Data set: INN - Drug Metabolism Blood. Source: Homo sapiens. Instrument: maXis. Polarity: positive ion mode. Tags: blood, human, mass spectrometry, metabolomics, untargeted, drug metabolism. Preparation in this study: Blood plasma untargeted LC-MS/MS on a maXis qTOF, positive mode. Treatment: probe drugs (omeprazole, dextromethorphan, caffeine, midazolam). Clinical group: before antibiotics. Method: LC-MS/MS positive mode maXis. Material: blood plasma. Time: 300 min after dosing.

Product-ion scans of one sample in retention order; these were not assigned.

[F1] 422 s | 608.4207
(608.422, 100) (439.085, 17) (172.118, 13) (606.255, 11) (302.959, 11) (274.877, 10) (543.382, 10) (480.986, 10) (606.421, 10) (206.875, 9) (264.095, 9) (450.971, 9) (218.929, 9) (438.891, 9) (439.359, 9) (365.191, 9) (306.828, 8) (381.166, 8) (392.070, 8) (409.296, 8) (253.103, 8) (268.823, 8) (252.163, 7) (448.405, 7) (464.976, 7) (472.953, 7) (310.311, 7) (473.906, 7) (230.967, 6) (564.991, 6)

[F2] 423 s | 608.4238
(608.419, 100) (80.945, 11) (347.221, 8) (218.933, 7) (605.422, 7) (175.136, 6) (221.170, 6) (383.167, 6) (405.666, 6) (438.197, 6) (525.428, 6) (275.849, 6) (293.873, 5) (527.006, 5) (538.966, 5) (226.896, 5) (198.863, 5) (309.171, 5) (328.338, 4) (606.687, 4) (565.014, 4) (283.262, 3) (324.324, 3) (569.379, 3) (350.414, 3)

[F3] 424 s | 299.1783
(283.177, 100) (90.974, 85) (184.885, 76) (238.113, 50) (241.075, 41) (282.273, 41)

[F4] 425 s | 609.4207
(609.427, 100) (607.362, 23) (82.942, 22) (193.083, 17) (281.831, 16) (578.514, 15) (300.304, 13) (528.640, 13) (557.701, 13) (362.964, 12) (99.046, 12) (606.527, 12) (158.970, 12) (607.444, 12) (564.461, 11) (328.344, 11) (526.007, 11) (568.968, 10) (263.045, 10) (546.320, 10) (372.952, 9) (566.570, 9) (606.365, 9) (145.911, 9) (607.595, 8)

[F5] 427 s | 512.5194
(283.263, 100) (254.251, 92) (256.269, 87) (80.947, 47) (510.511, 46) (509.518, 42) (218.921, 35) (439.228, 35) (310.330, 32) (402.884, 32) (509.341, 31) (269.266, 29) (281.294, 28) (343.869, 27) (509.249, 25) (282.273, 24) (195.103, 23) (228.234, 21) (271.279, 20) (298.925, 20) (342.783, 20) (510.268, 20) (382.307, 19) (218.889, 15) (234.030, 15)

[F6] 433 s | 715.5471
(647.558, 100) (648.559, 55) (484.873, 14) (643.484, 12) (431.081, 11) (604.324, 11) (545.255, 10) (598.934, 10) (713.597, 10) (351.200, 10) (370.346, 10) (542.777, 9) (342.847, 8) (699.426, 8) (483.844, 8) (581.056, 8) (378.976, 8) (503.828, 7) (356.043, 7) (713.414, 7) (211.020, 6) (531.179, 6) (649.552, 6) (657.624, 6) (307.295, 6) (675.946, 6) (657.311, 6) (700.538, 6) (600.133, 5) (384.848, 5)

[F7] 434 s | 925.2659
(371.103, 100) (355.071, 74) (281.051, 41) (445.112, 33) (429.083, 31) (356.072, 29) (297.086, 27) (373.104, 26) (372.101, 24) (430.089, 23) (341.023, 22) (286.017, 21) (891.202, 21) (447.121, 20) (359.023, 19) (357.075, 17) (359.069, 13) (889.225, 13) (226.046, 13) (305.991, 13) (134.839, 12) (239.103, 12) (424.007, 12) (577.121, 12) (921.614, 12) (408.050, 11) (597.294, 10) (299.066, 10) (339.018, 10) (404.828, 10) (593.823, 10) (285.007, 9) (225.059, 9) (651.143, 9) (226.950, 9) (287.010, 9)

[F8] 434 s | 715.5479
(647.563, 100) (648.582, 19) (245.006, 13) (648.543, 13) (140.070, 9) (243.051, 9) (316.930, 8) (349.963, 7) (469.120, 7) (675.013, 7) (270.985, 7) (668.793, 7) (80.949, 6) (313.273, 6) (216.932, 6) (175.038, 6) (655.581, 6) (713.365, 6) (384.957, 5) (670.416, 5) (669.413, 4)

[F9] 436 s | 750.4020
(709.386, 100) (710.385, 76) (711.381, 65) (712.377, 19) (713.391, 17) (429.810, 14) (232.896, 13) (588.540, 12) (175.956, 11) (426.811, 10) (467.316, 10) (653.106, 10) (747.396, 10) (218.913, 9) (715.122, 9) (216.924, 9) (464.963, 9) (573.227, 8) (682.014, 8) (706.508, 8) (352.900, 8) (399.892, 8) (415.921, 8) (585.182, 8) (653.317, 8) (683.887, 8) (206.896, 8) (494.395, 8) (747.562, 8) (410.854, 7) (647.405, 7) (421.073, 7) (709.283, 6) (731.928, 6) (373.144, 6) (472.210, 6)

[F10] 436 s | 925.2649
(371.099, 100) (355.071, 46) (372.100, 26) (373.100, 25) (447.118, 24) (445.121, 23) (359.026, 22) (430.103, 19) (223.065, 15) (921.341, 14) (356.075, 13) (429.099, 13) (302.063, 13) (891.240, 13) (299.075, 12) (431.082, 12) (80.946, 12) (371.835, 12) (519.152, 12) (235.160, 11) (431.910, 11) (446.120, 11) (355.240, 11) (281.049, 10) (423.918, 10) (373.073, 9) (185.049, 9) (390.113, 8) (432.079, 8) (229.002, 8) (758.837, 8) (559.387, 7) (760.565, 7) (297.085, 7) (341.015, 7) (504.986, 7)

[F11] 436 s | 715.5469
(647.557, 100) (648.557, 40) (407.226, 12) (649.610, 9) (226.947, 8) (318.205, 8) (401.200, 8) (712.991, 8) (80.950, 7) (297.084, 7) (383.161, 7) (295.153, 7) (650.678, 7) (329.244, 7) (376.937, 7) (383.931, 7) (713.366, 7) (386.028, 6) (530.051, 6) (364.223, 6) (569.239, 6) (378.902, 6) (430.902, 6) (323.120, 6) (270.982, 5) (362.928, 5) (587.494, 5) (342.009, 5) (411.856, 5) (712.453, 5) (190.880, 5) (556.684, 5) (644.319, 5) (498.248, 4) (641.396, 4) (484.724, 4)

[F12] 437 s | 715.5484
(647.554, 100) (648.556, 35) (649.573, 17) (715.541, 15) (276.882, 10) (291.220, 10) (123.044, 10) (649.469, 9) (284.989, 9) (197.929, 8) (489.275, 8) (521.039, 8) (316.934, 7) (454.878, 7) (547.741, 7) (587.951, 7) (211.095, 7) (552.978, 7) (564.381, 7) (647.702, 7) (341.316, 7) (216.927, 6) (655.611, 6) (713.651, 6) (672.974, 6) (602.442, 6) (713.529, 5) (90.978, 5) (472.821, 5) (648.605, 5) (420.880, 4) (549.926, 4)

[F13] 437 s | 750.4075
(709.382, 100) (710.382, 59) (711.387, 31) (712.382, 28) (711.330, 9) (444.158, 7) (411.128, 7) (200.977, 6) (216.920, 6) (274.877, 6) (302.979, 6) (483.076, 6) (522.401, 6) (158.965, 6) (547.743, 6) (335.118, 5) (478.745, 5) (693.367, 5) (226.930, 5) (578.851, 5) (439.207, 5) (694.316, 5) (465.703, 5) (578.965, 5) (610.417, 5) (654.306, 5) (711.284, 5) (338.226, 4) (249.189, 4) (693.244, 4) (353.160, 4) (340.964, 4) (427.358, 4) (412.868, 4) (613.378, 4) (589.397, 3)

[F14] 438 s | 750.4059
(709.378, 100) (710.385, 58) (711.377, 58) (712.387, 34) (713.398, 15) (693.345, 9) (266.023, 9) (493.258, 8) (456.110, 7) (711.307, 7) (451.257, 7) (218.920, 7) (508.208, 7) (341.057, 7) (407.334, 7) (413.017, 7) (527.028, 7) (375.251, 6) (416.911, 6) (226.949, 6) (459.119, 5) (324.893, 4) (702.312, 4)

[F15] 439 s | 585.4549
(585.451, 100) (438.966, 12) (80.947, 11) (216.923, 8) (98.919, 7) (267.123, 7) (352.799, 7) (492.839, 7) (190.911, 7) (113.131, 7) (358.746, 7) (389.910, 7) (583.024, 6) (284.905, 6) (359.103, 6) (269.110, 6) (449.004, 5) (443.314, 5) (250.853, 5) (141.089, 5) (299.308, 5) (512.393, 4) (519.205, 4) (392.168, 4) (582.361, 4) (226.950, 4) (529.375, 3)

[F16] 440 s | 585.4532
(585.447, 100) (218.909, 9) (417.250, 7) (216.932, 6) (416.929, 6) (223.871, 6) (514.781, 6) (280.906, 5) (181.013, 5) (519.470, 5) (563.535, 5) (223.012, 4) (282.289, 4) (240.969, 4) (383.091, 4) (252.882, 4) (334.137, 4) (449.078, 4) (326.305, 4) (518.727, 4) (226.950, 4) (544.980, 4) (582.616, 3) (333.173, 3) (400.739, 3) (448.931, 3) (449.873, 3) (344.865, 3) (583.371, 3) (516.935, 3) (300.056, 3)

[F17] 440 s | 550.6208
(286.910, 100) (298.357, 89) (335.115, 68) (415.092, 67) (80.943, 60) (354.984, 47) (481.295, 42) (320.004, 40) (503.415, 40) (299.350, 39)

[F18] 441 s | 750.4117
(709.382, 100) (711.375, 54) (710.383, 39) (695.357, 16) (712.382, 14) (712.347, 14) (693.343, 9) (360.217, 9) (132.989, 9) (727.543, 8) (694.345, 7) (534.960, 7) (287.110, 7) (271.081, 7) (172.985, 6) (331.144, 6) (584.457, 6) (636.730, 6) (507.184, 6) (138.979, 6) (323.900, 6) (524.538, 6) (713.370, 6) (87.055, 6) (471.164, 6) (409.233, 6) (168.875, 5) (288.931, 5) (331.117, 5) (521.245, 5) (573.262, 5) (662.790, 5) (685.538, 5) (384.219, 5) (505.195, 5) (620.454, 5)

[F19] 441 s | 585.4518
(585.451, 100) (248.861, 10) (226.953, 9) (582.367, 8) (243.948, 8) (538.548, 7) (90.975, 7) (267.063, 7) (422.136, 6) (266.899, 6) (211.184, 6) (284.271, 6) (524.986, 6) (299.140, 6) (417.112, 6) (219.922, 6) (313.292, 6) (423.195, 6) (479.230, 5) (398.852, 5) (478.025, 5) (384.765, 5) (446.826, 5) (223.080, 4) (235.031, 4) (520.251, 4) (502.687, 3) (450.839, 3) (583.417, 3) (529.366, 3)

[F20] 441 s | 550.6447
(298.349, 100) (216.928, 46) (299.353, 40) (265.958, 39) (288.848, 33) (226.955, 32) (132.987, 30) (281.984, 30) (483.867, 30) (380.752, 28) (548.302, 28) (192.986, 27) (326.880, 24) (369.067, 21) (288.960, 20) (444.897, 20) (479.962, 19) (283.900, 18)

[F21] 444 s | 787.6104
(184.074, 100) (216.930, 15) (786.047, 15) (125.002, 11) (80.947, 10) (787.620, 9) (420.899, 9) (618.253, 9) (86.099, 9) (481.770, 8) (448.990, 8) (641.070, 8) (784.578, 8) (163.999, 7) (245.097, 7) (785.528, 7) (138.898, 7) (365.899, 6) (448.285, 6) (485.889, 6) (647.520, 6) (653.768, 6) (578.835, 6) (605.453, 6) (515.690, 6) (647.554, 6) (182.898, 5) (647.403, 5) (474.043, 5) (226.954, 5) (649.579, 4) (710.531, 4) (785.599, 4) (600.890, 4) (184.888, 4) (325.830, 4)

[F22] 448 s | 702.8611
(430.915, 100) (226.954, 95) (90.976, 26) (227.955, 11) (158.967, 11) (362.943, 10) (104.885, 10) (656.765, 10) (282.016, 9) (216.926, 9) (294.939, 9) (140.067, 8) (502.883, 8) (442.878, 8) (297.096, 8) (634.798, 8) (287.980, 7) (567.936, 7) (184.891, 7) (545.387, 7) (175.957, 6) (376.799, 6) (566.806, 6) (637.751, 6) (702.859, 6) (228.959, 6) (352.886, 6) (363.940, 6) (364.894, 6) (430.861, 6) (496.852, 6) (535.449, 6) (223.918, 5) (495.124, 5) (690.752, 5) (294.865, 4)
